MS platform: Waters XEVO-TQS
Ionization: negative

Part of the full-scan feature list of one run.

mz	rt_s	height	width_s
182.676	549	1.4e6	16
119.404	549	1.4e6	12
317.341	549	1.2e6	24
170.957	549	1.2e6	43
322.656	549	1.2e6	14
234.162	549	1.2e6	20
118.956	551	3.9e6	16
119.212	551	3.4e6	14
168.267	551	2.9e6	14
61.829	551	2.7e6	12
273.607	551	2.4e6	49
156.868	551	2.1e6	57
95.260	551	2.0e6	49
182.804	551	2.0e6	8
61.957	551	1.9e6	10
58.306	551	1.9e6	12
208.675	551	1.6e6	35
209.124	551	1.5e6	18
317.085	551	1.2e6	18
155.524	551	1.0e6	18
317.405	551	9.2e5	16
59.395	553	4.6e6	12
194.907	553	4.5e6	10
168.331	553	3.9e6	12
233.393	553	3.5e6	18
194.971	553	3.5e6	8
94.876	553	3.5e6	10
174.927	553	3.3e6	12
195.099	553	3.2e6	8
245.432	553	2.7e6	18
194.651	553	2.5e6	41
168.203	553	1.9e6	10
174.351	553	1.5e6	18
62.213	553	1.1e6	12
232.561	555	4.2e6	31
118.700	555	3.2e6	20
283.020	555	2.0e6	18
293.521	555	1.8e6	16
283.532	555	1.8e6	37
263.554	555	1.8e6	16
